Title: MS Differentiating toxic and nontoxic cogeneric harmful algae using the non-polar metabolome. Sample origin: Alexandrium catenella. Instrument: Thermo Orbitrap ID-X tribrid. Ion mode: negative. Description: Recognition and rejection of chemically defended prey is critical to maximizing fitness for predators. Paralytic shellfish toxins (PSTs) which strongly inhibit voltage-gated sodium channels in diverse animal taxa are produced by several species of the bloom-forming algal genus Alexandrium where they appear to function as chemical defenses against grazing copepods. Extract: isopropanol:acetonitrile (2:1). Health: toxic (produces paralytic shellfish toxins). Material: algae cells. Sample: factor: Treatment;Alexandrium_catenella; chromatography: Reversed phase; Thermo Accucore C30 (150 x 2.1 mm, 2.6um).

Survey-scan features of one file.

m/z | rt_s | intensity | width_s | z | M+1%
760.504 | 283 | 4.5e5 | 6 | 1 | 44
703.527 | 283 | 3.1e5 | 6 | 1 | 51
1055.649 | 283 | 3.0e5 | 6 | 1 | 29
896.699 | 283 | 1.7e5 | 4 | 1 | 69
720.451 | 283 | 1.5e5 | 4 | - | -
630.507 | 283 | 1.0e5 | 6 | - | -
797.542 | 283 | 9.9e4 | 4 | - | -
1171.006 | 283 | 8.5e4 | 3 | - | -
643.846 | 283 | 8.0e4 | 4 | - | -
690.531 | 283 | 7.9e4 | 4 | - | -
600.453 | 284 | 3.9e5 | 4 | 1 | 42
1074.621 | 284 | 3.1e5 | 8 | 1 | 77
748.514 | 284 | 1.7e5 | 6 | 1 | 48
780.521 | 284 | 1.6e5 | 7 | - | -
937.611 | 284 | 1.4e5 | 6 | - | -
580.494 | 284 | 1.3e5 | 8 | - | -
811.519 | 284 | 8.1e4 | 7 | - | -
730.524 | 284 | 7.8e4 | 6 | - | -
784.496 | 284 | 2.3e5 | 6 | 1 | 65
1213.028 | 284 | 1.8e5 | 4 | - | -
1168.952 | 284 | 1.4e5 | 4 | 1 | 88
673.521 | 285 | 2.3e5 | 6 | - | -
669.436 | 285 | 1.9e5 | 7 | 1 | 42
656.506 | 285 | 1.8e5 | 6 | 1 | 48
1097.880 | 285 | 1.7e5 | 4 | 1 | 81
765.507 | 285 | 1.7e5 | 2 | - | -
635.500 | 285 | 1.2e5 | 7 | - | -
1100.992 | 285 | 1.2e5 | 4 | 1 | 98
545.043 | 285 | 9.2e4 | 12 | - | -
742.504 | 285 | 8.5e4 | 7 | - | -
1026.553 | 285 | 8.4e4 | 4 | - | -
336.993 | 285 | 8.1e4 | 13 | - | -
761.534 | 285 | 4.7e5 | 6 | 1 | 47
250.995 | 285 | 1.0e5 | 31 | - | -
997.554 | 285 | 9.8e4 | 3 | - | -
844.594 | 286 | 2.0e5 | 2 | 1 | 62
924.658 | 286 | 1.8e5 | 6 | 1 | 65
878.567 | 286 | 1.4e5 | 4 | - | -
837.535 | 286 | 1.3e5 | 5 | - | -
173.436 | 286 | 1.3e5 | 8 | - | -
419.032 | 286 | 1.3e5 | 7 | - | -
156.981 | 286 | 8.6e4 | 4 | - | -
308.998 | 286 | 1.7e5 | 32 | - | -
609.451 | 286 | 1.1e5 | 3 | 1 | 43
451.002 | 286 | 9.8e4 | 46 | - | -
651.026 | 286 | 9.0e4 | 14 | - | -
399.026 | 286 | 8.6e4 | 17 | - | -
501.000 | 286 | 7.9e4 | 84 | - | -
800.561 | 287 | 4.7e5 | 4 | - | -
514.460 | 287 | 3.4e5 | 4 | 1 | 40
939.911 | 287 | 2.7e5 | 3 | 1 | 70
867.546 | 287 | 1.1e5 | 6 | 1 | 51
213.015 | 287 | 9.6e4 | 7 | - | -
565.047 | 287 | 9.3e4 | 41 | - | -
745.646 | 287 | 8.0e4 | 3 | - | -
815.604 | 287 | 2.8e5 | 4 | 1 | 52
753.512 | 287 | 2.1e5 | 4 | 1 | 44
627.465 | 287 | 1.5e5 | 4 | - | -
1146.669 | 287 | 9.2e4 | 4 | 1 | 49
264.991 | 287 | 8.4e4 | 33 | - | -
863.551 | 287 | 8.0e4 | 4 | - | -
176.998 | 287 | 7.8e4 | 29 | - | -
677.480 | 288 | 3.9e5 | 4 | 1 | 47
835.538 | 288 | 3.4e5 | 4 | 1 | 50
917.544 | 288 | 3.3e5 | 4 | 1 | 67
1078.682 | 288 | 2.6e5 | 4 | 1 | 54
975.956 | 288 | 2.0e5 | 3 | 1 | 73
1007.612 | 288 | 1.8e5 | 6 | 1 | 67
856.579 | 288 | 1.4e5 | 3 | - | -
226.995 | 288 | 1.2e5 | 33 | - | -
855.537 | 288 | 1.1e5 | 6 | - | -
435.007 | 288 | 9.1e4 | 34 | - | -
244.986 | 288 | 8.9e4 | 37 | - | -
1131.604 | 288 | 8.8e4 | 5 | 1 | 82
820.317 | 289 | 1.6e5 | 4 | 1 | 45
631.542 | 289 | 1.1e5 | 4 | - | -
1205.776 | 289 | 1.1e5 | 5 | 1 | 74
1028.569 | 289 | 7.9e4 | 4 | - | -
331.002 | 289 | 7.9e4 | 13 | - | -
904.583 | 289 | 2.3e5 | 6 | 1 | 62
593.082 | 289 | 1.3e5 | 25 | - | -
408.992 | 289 | 1.0e5 | 7 | - | -
401.005 | 289 | 9.1e4 | 8 | - | -
218.989 | 289 | 8.3e4 | 5 | - | -
704.508 | 290 | 3.3e5 | 6 | 1 | 36
1067.647 | 290 | 2.3e5 | 5 | 1 | 86
591.471 | 290 | 1.5e5 | 4 | 1 | 39
515.016 | 290 | 8.9e4 | 32 | - | -
637.461 | 290 | 3.3e5 | 5 | 1 | 38
212.911 | 290 | 2.3e5 | 24 | - | -
626.492 | 290 | 1.3e5 | 5 | 1 | 41
248.961 | 291 | 4.8e5 | 6 | - | -
821.545 | 291 | 2.2e5 | 6 | 1 | 67
513.457 | 291 | 1.5e5 | 4 | - | -
750.498 | 291 | 1.4e5 | 6 | 1 | 52
1027.565 | 291 | 8.6e4 | 5 | - | -
403.001 | 291 | 8.5e4 | 31 | - | -
703.496 | 291 | 2.6e5 | 6 | 1 | 30
825.573 | 291 | 1.4e5 | 3 | - | -
1035.643 | 292 | 1.8e5 | 10 | 1 | 73
351.008 | 292 | 9.1e4 | 13 | - | -
591.572 | 292 | 8.6e4 | 5 | - | -
677.515 | 293 | 1.3e5 | 5 | 1 | 46
847.561 | 294 | 4.0e5 | 6 | 1 | 70
903.582 | 294 | 1.2e5 | 5 | - | -
547.022 | 294 | 9.5e4 | 43 | - | -
773.534 | 295 | 2.3e5 | 6 | 1 | 59
233.005 | 295 | 8.2e4 | 26 | - | -
1063.676 | 295 | 7.9e4 | 6 | 1 | 67
997.555 | 295 | 8.3e4 | 4 | 1 | 73
692.508 | 296 | 2.6e5 | 4 | 1 | 33
967.508 | 296 | 1.8e5 | 4 | 1 | 92
1175.630 | 296 | 1.7e5 | 6 | 1 | 65
866.600 | 296 | 1.3e5 | 8 | 1 | 57
738.498 | 296 | 1.1e5 | 6 | 1 | 54
877.620 | 296 | 9.1e4 | 4 | - | -
452.923 | 296 | 8.9e4 | 8 | - | -
561.036 | 296 | 8.7e4 | 34 | - | -
159.975 | 296 | 5.0e5 | 6 | 1 | 8
1206.862 | 296 | 4.0e5 | 4 | 1 | 64
614.492 | 296 | 2.8e5 | 4 | 1 | 36
840.584 | 296 | 1.4e5 | 4 | 1 | 51
1017.650 | 296 | 1.2e5 | 5 | 1 | 72
384.935 | 296 | 1.1e5 | 7 | - | -
988.537 | 296 | 1.1e5 | 6 | - | -
316.948 | 296 | 1.0e5 | 17 | - | -
242.987 | 296 | 9.5e4 | 35 | - | -
1089.668 | 296 | 9.2e4 | 4 | 1 | 85
218.989 | 296 | 7.9e4 | 7 | - | -
991.631 | 297 | 2.6e5 | 8 | 1 | 72
1027.566 | 297 | 1.6e5 | 4 | 1 | 63
894.562 | 297 | 1.3e5 | 4 | 1 | 45
465.268 | 297 | 1.2e5 | 4 | - | -
499.020 | 297 | 8.4e4 | 33 | - | -
156.981 | 297 | 2.0e5 | 6 | - | -
365.342 | 297 | 1.8e5 | 4 | - | -
739.516 | 297 | 1.4e5 | 4 | - | -
397.889 | 297 | 1.1e5 | 20 | - | -
580.494 | 297 | 1.1e5 | 5 | 1 | 35
1232.878 | 297 | 1.0e5 | 3 | 1 | 62
721.468 | 298 | 1.4e5 | 10 | 1 | 43
652.484 | 298 | 1.2e5 | 4 | - | -
987.534 | 298 | 1.1e5 | 8 | - | -
1259.747 | 298 | 1.0e5 | 5 | 1 | 102
845.546 | 298 | 8.8e4 | 6 | 1 | 70
653.480 | 299 | 4.8e5 | 5 | 1 | 40
803.545 | 299 | 3.2e5 | 5 | 1 | 48
373.010 | 299 | 2.2e5 | 42 | - | -
1285.763 | 299 | 1.3e5 | 4 | 1 | 63
513.457 | 299 | 1.2e5 | 6 | - | -
569.022 | 299 | 9.4e4 | 28 | - | -
920.578 | 299 | 1.4e5 | 5 | 1 | 46
200.859 | 299 | 1.3e5 | 12 | - | -
927.551 | 299 | 1.1e5 | 5 | 1 | 60
949.549 | 299 | 1.1e5 | 4 | 1 | 58
383.014 | 299 | 9.2e4 | 24 | - | -
787.550 | 300 | 2.6e5 | 6 | 1 | 67
1132.825 | 300 | 1.1e5 | 5 | 1 | 79
401.005 | 300 | 9.0e4 | 7 | - | -
533.006 | 300 | 8.3e4 | 29 | - | -
497.025 | 300 | 8.2e4 | 39 | - | -
262.995 | 300 | 7.9e4 | 8 | - | -
637.461 | 300 | 1.9e5 | 6 | 1 | 37
276.992 | 300 | 1.2e5 | 33 | - | -
519.027 | 300 | 1.1e5 | 42 | - | -
533.043 | 300 | 7.9e4 | 44 | - | -
957.524 | 301 | 1.2e5 | 6 | 1 | 60
273.017 | 301 | 1.0e5 | 33 | - | -
537.018 | 301 | 9.6e4 | 44 | - | -
351.008 | 301 | 9.2e4 | 4 | - | -
320.998 | 301 | 8.3e4 | 84 | - | -
999.534 | 301 | 3.9e5 | 7 | 1 | 73
946.594 | 301 | 1.2e5 | 5 | 1 | 62
305.003 | 301 | 7.8e4 | 36 | - | -
775.550 | 302 | 2.2e5 | 5 | 1 | 52
387.026 | 302 | 1.3e5 | 33 | - | -
209.004 | 302 | 9.6e4 | 31 | - | -
230.986 | 302 | 8.0e4 | 43 | - | -
247.000 | 302 | 8.0e4 | 47 | - | -
809.499 | 302 | 1.0e5 | 6 | 1 | 48
405.071 | 302 | 8.0e4 | 13 | - | -
695.521 | 303 | 1.7e5 | 6 | 1 | 37
617.481 | 303 | 1.1e5 | 4 | - | -
716.523 | 304 | 3.1e5 | 5 | 1 | 48
851.550 | 304 | 2.7e5 | 6 | 1 | 58
919.538 | 304 | 1.1e5 | 5 | 1 | 62
1069.663 | 304 | 9.7e4 | 4 | 1 | 80
194.989 | 304 | 9.7e4 | 39 | - | -
650.536 | 304 | 8.4e4 | 6 | - | -
771.484 | 305 | 2.6e5 | 6 | 1 | 61
1013.550 | 305 | 1.9e5 | 4 | - | -
702.500 | 305 | 1.6e5 | 4 | - | -
465.018 | 305 | 1.1e5 | 13 | - | -
867.545 | 305 | 1.0e5 | 6 | 1 | 49
341.145 | 305 | 1.0e5 | 17 | - | -
369.035 | 305 | 9.9e4 | 32 | - | -
218.989 | 305 | 9.3e4 | 9 | - | -
789.529 | 305 | 9.0e4 | 4 | - | -
269.002 | 305 | 8.0e4 | 18 | - | -
299.099 | 305 | 3.9e5 | 16 | 1 | 13
681.531 | 305 | 1.1e5 | 6 | - | -
451.039 | 305 | 1.1e5 | 42 | - | -
417.017 | 305 | 9.4e4 | 38 | - | -
797.615 | 306 | 1.2e5 | 6 | 1 | 57
1005.683 | 306 | 2.8e5 | 4 | 1 | 69
877.566 | 306 | 1.6e5 | 6 | 1 | 47
495.009 | 306 | 8.3e4 | 17 | - | -
971.665 | 307 | 2.2e5 | 10 | 1 | 67
345.104 | 307 | 1.9e5 | 14 | - | -
662.536 | 307 | 1.8e5 | 4 | 1 | 44
580.494 | 307 | 1.8e5 | 6 | 1 | 43
323.013 | 307 | 1.8e5 | 23 | - | -
1186.815 | 307 | 8.2e4 | 3 | - | -
529.031 | 307 | 8.2e4 | 53 | - | -
581.022 | 307 | 8.1e4 | 33 | - | -
1045.681 | 307 | 2.0e5 | 15 | 1 | 72
437.023 | 307 | 1.6e5 | 20 | - | -
283.001 | 307 | 9.2e4 | 27 | - | -
730.524 | 307 | 9.0e4 | 4 | 1 | 47
1242.279 | 307 | 8.2e4 | 3 | - | -
776.514 | 307 | 8.2e4 | 3 | - | -
639.484 | 308 | 1.9e5 | 4 | 1 | 38
799.482 | 308 | 1.3e5 | 4 | 1 | 59
351.008 | 308 | 1.1e5 | 8 | - | -
483.045 | 308 | 8.2e4 | 23 | - | -
797.499 | 309 | 1.5e5 | 5 | 1 | 41
952.595 | 309 | 2.6e5 | 8 | 1 | 45
729.512 | 309 | 2.6e5 | 6 | 1 | 52
192.989 | 309 | 1.4e5 | 37 | - | -
487.020 | 309 | 1.3e5 | 36 | - | -
640.552 | 309 | 1.2e5 | 4 | - | -
332.998 | 309 | 1.2e5 | 20 | - | -
353.004 | 309 | 1.1e5 | 38 | - | -
742.539 | 309 | 1.0e5 | 6 | - | -
728.515 | 309 | 1.0e5 | 4 | 2 | 46
754.529 | 309 | 1.0e5 | 3 | - | -
418.996 | 309 | 9.7e4 | 18 | - | -
479.091 | 309 | 8.5e4 | 17 | - | -
708.540 | 310 | 1.1e5 | 4 | - | -
769.547 | 310 | 4.8e5 | 5 | 1 | 47
180.989 | 310 | 8.6e4 | 38 | - | -
1012.710 | 311 | 3.3e5 | 4 | 1 | 74
391.001 | 311 | 1.6e5 | 39 | - | -
315.007 | 311 | 8.8e4 | 33 | - | -
305.023 | 311 | 8.7e4 | 32 | - | -
951.591 | 311 | 4.0e5 | 8 | - | -
405.017 | 311 | 1.9e5 | 34 | - | -
291.008 | 311 | 1.9e5 | 34 | - | -
341.004 | 311 | 1.8e5 | 34 | - | -
218.989 | 311 | 9.0e4 | 9 | - | -
186.999 | 311 | 8.3e4 | 28 | - | -
449.023 | 311 | 8.0e4 | 36 | - | -
695.503 | 312 | 2.6e5 | 4 | 1 | 42
795.563 | 312 | 2.1e5 | 6 | 1 | 58
241.011 | 312 | 1.2e5 | 33 | - | -
1227.670 | 312 | 1.0e5 | 5 | 1 | 84
638.536 | 312 | 1.0e5 | 7 | - | -
579.027 | 312 | 9.0e4 | 12 | - | -
401.005 | 312 | 8.8e4 | 15 | - | -
415.021 | 312 | 8.6e4 | 51 | - | -
523.002 | 312 | 7.9e4 | 43 | - | -
1154.636 | 312 | 8.3e4 | 4 | - | -
1086.648 | 313 | 2.8e5 | 4 | 1 | 78
1008.632 | 313 | 1.2e5 | 4 | 1 | 36
571.497 | 313 | 1.2e5 | 7 | - | -
351.008 | 313 | 9.4e4 | 8 | - | -
749.534 | 314 | 3.0e5 | 6 | 1 | 46
511.486 | 314 | 1.5e5 | 5 | 1 | 35
1925.339 | 314 | 1.2e5 | 5 | 1 | 65
584.525 | 314 | 1.0e5 | 5 | - | -
1161.820 | 315 | 1.7e5 | 4 | 1 | 60
665.500 | 315 | 4.3e5 | 4 | 1 | 61
635.489 | 315 | 3.6e5 | 4 | 1 | 45
1066.655 | 315 | 3.5e5 | 4 | 1 | 64
411.384 | 315 | 1.4e5 | 9 | - | -
1541.164 | 315 | 1.1e5 | 4 | 1 | 99
940.645 | 316 | 3.3e5 | 6 | 1 | 66
1279.975 | 316 | 9.3e4 | 5 | 1 | 86
1177.724 | 316 | 3.8e5 | 5 | 1 | 67
1253.974 | 316 | 2.8e5 | 4 | 1 | 78
1490.058 | 316 | 1.9e5 | 3 | 1 | 93
1085.773 | 316 | 1.0e5 | 3 | 1 | 57
764.581 | 317 | 4.9e5 | 6 | 1 | 45
1544.021 | 317 | 3.8e5 | 4 | 1 | 127
583.038 | 317 | 1.1e5 | 12 | - | -
1115.609 | 317 | 8.8e4 | 4 | 1 | 82
319.002 | 317 | 8.0e4 | 9 | - | -
946.654 | 317 | 7.9e4 | 6 | - | -
1859.204 | 317 | 2.9e5 | 4 | 1 | 133
173.436 | 317 | 1.3e5 | 2 | - | -
368.999 | 317 | 9.4e4 | 7 | - | -
969.556 | 318 | 2.2e5 | 6 | 1 | 80
727.494 | 318 | 9.8e4 | 7 | - | -
1542.024 | 318 | 9.1e4 | 2 | - | -
1684.082 | 318 | 1.3e5 | 5 | 1 | 138
1132.826 | 319 | 2.2e5 | 4 | 1 | 66
746.487 | 319 | 1.4e5 | 3 | - | -
946.501 | 319 | 1.1e5 | 7 | - | -
1570.037 | 319 | 8.2e4 | 3 | 1 | 137
943.501 | 320 | 3.1e5 | 7 | 1 | 73
1089.504 | 320 | 1.6e5 | 5 | 1 | 70
705.512 | 320 | 2.3e5 | 5 | 1 | 42
664.309 | 320 | 1.9e5 | 6 | 1 | 31
1837.064 | 320 | 1.4e5 | 4 | 1 | 108
773.499 | 320 | 1.3e5 | 4 | - | -
1071.512 | 320 | 8.1e4 | 2 | - | -
1069.666 | 321 | 3.4e5 | 6 | 1 | 73
1518.060 | 321 | 8.5e4 | 2 | - | -
722.503 | 321 | 1.8e5 | 3 | 1 | 36
676.513 | 321 | 1.7e5 | 3 | 1 | 49
1158.841 | 321 | 9.5e4 | 3 | 1 | 65
1403.847 | 322 | 2.3e5 | 5 | 1 | 76
843.545 | 322 | 1.3e5 | 4 | 1 | 60
598.497 | 322 | 1.0e5 | 3 | - | -
1095.679 | 322 | 8.8e4 | 5 | - | -
570.510 | 322 | 1.8e5 | 2 | - | -
248.961 | 322 | 1.5e5 | 3 | - | -
607.542 | 322 | 9.6e4 | 3 | - | -
967.508 | 322 | 8.4e4 | 3 | - | -
1354.006 | 323 | 3.1e5 | 4 | 1 | 84
796.503 | 323 | 2.4e5 | 4 | - | -
1326.013 | 323 | 1.2e5 | 2 | 1 | 108
945.498 | 323 | 1.2e5 | 8 | - | -
675.476 | 323 | 5.0e5 | 4 | 1 | 43
1878.054 | 323 | 4.4e5 | 4 | 1 | 163
985.543 | 323 | 2.4e5 | 3 | - | -
929.493 | 323 | 2.3e5 | 5 | 1 | 80
173.435 | 323 | 2.1e5 | 7 | - | -
1060.497 | 323 | 1.8e5 | 10 | - | -
843.490 | 323 | 1.6e5 | 4 | 1 | 73
1044.600 | 323 | 1.2e5 | 4 | - | -
712.506 | 323 | 1.1e5 | 3 | - | -
800.626 | 323 | 1.0e5 | 4 | - | -
626.536 | 323 | 9.9e4 | 6 | - | -
987.659 | 323 | 9.1e4 | 8 | - | -
900.658 | 324 | 4.9e5 | 5 | 1 | 62
871.634 | 324 | 1.9e5 | 7 | 1 | 63
1609.037 | 324 | 1.3e5 | 3 | - | -
719.483 | 324 | 1.2e5 | 3 | - | -
168.836 | 324 | 1.2e5 | 7 | - | -
993.512 | 324 | 1.0e5 | 2 | - | -
172.832 | 324 | 7.8e4 | 6 | - | -
817.561 | 325 | 2.4e5 | 7 | - | -
1164.712 | 325 | 1.5e5 | 8 | 1 | 56
1848.046 | 325 | 2.3e5 | 4 | 1 | 175
172.830 | 325 | 1.8e5 | 4 | - | -
941.568 | 325 | 1.8e5 | 3 | 1 | 70
1908.064 | 325 | 1.2e5 | 4 | 1 | 139
1868.051 | 325 | 1.2e5 | 3 | 1 | 129
973.671 | 325 | 8.4e4 | 7 | - | -
818.564 | 326 | 3.2e5 | 6 | 1 | 38
971.665 | 326 | 3.1e5 | 9 | - | -
895.577 | 326 | 2.7e5 | 11 | 1 | 46
986.513 | 326 | 2.5e5 | 4 | 1 | 76
170.833 | 326 | 2.2e5 | 6 | - | -
1013.514 | 326 | 1.5e5 | 4 | 1 | 79
1753.120 | 326 | 1.3e5 | 3 | - | -
1917.034 | 326 | 1.2e5 | 4 | - | -
1749.085 | 326 | 8.6e4 | 5 | - | -
923.519 | 326 | 8.1e4 | 7 | - | -
1072.700 | 326 | 8.0e4 | 10 | - | -
1726.101 | 326 | 3.6e5 | 5 | 1 | 145
1163.708 | 326 | 2.1e5 | 9 | - | -
1680.093 | 326 | 1.1e5 | 3 | 1 | 125
865.483 | 326 | 1.1e5 | 3 | 1 | 73
507.443 | 326 | 9.7e4 | 6 | - | -
381.018 | 326 | 9.1e4 | 5 | - | -
174.829 | 326 | 8.3e4 | 4 | - | -
923.509 | 327 | 2.5e5 | 5 | 1 | 44
1892.073 | 327 | 1.2e5 | 4 | - | -
830.599 | 327 | 8.1e4 | 10 | - | -
913.534 | 327 | 4.8e5 | 5 | 1 | 67
992.508 | 327 | 4.1e5 | 8 | 1 | 47
1893.073 | 327 | 2.9e5 | 3 | - | -
972.668 | 327 | 1.8e5 | 11 | - | -
1002.553 | 327 | 1.3e5 | 6 | 1 | 72
924.509 | 327 | 1.2e5 | 3 | 1 | 78
533.006 | 327 | 1.2e5 | 7 | - | -
691.501 | 327 | 1.1e5 | 4 | - | -
975.533 | 327 | 9.7e4 | 6 | - | -
968.515 | 327 | 8.0e4 | 6 | - | -
1289.906 | 328 | 1.4e5 | 4 | 1 | 68
858.595 | 328 | 1.1e5 | 5 | - | -
1382.027 | 328 | 9.4e4 | 4 | - | -
1035.532 | 328 | 8.6e4 | 3 | - | -
1378.044 | 328 | 2.7e5 | 4 | 1 | 116
1045.681 | 328 | 2.3e5 | 11 | 1 | 80
1634.063 | 328 | 1.2e5 | 4 | - | -
1352.029 | 328 | 1.1e5 | 4 | 1 | 101
1163.381 | 328 | 8.9e4 | 6 | - | -
1071.697 | 329 | 1.1e5 | 12 | - | -
401.005 | 329 | 1.0e5 | 23 | - | -
415.001 | 329 | 8.3e4 | 18 | - | -
981.523 | 330 | 3.2e5 | 6 | 1 | 78
837.568 | 330 | 3.0e5 | 4 | 1 | 55
1059.494 | 330 | 2.2e5 | 10 | - | -
822.519 | 330 | 2.0e5 | 6 | - | -
887.626 | 330 | 1.9e5 | 4 | 1 | 45
1618.036 | 330 | 1.7e5 | 4 | 1 | 129
1380.020 | 330 | 1.6e5 | 6 | 1 | 77
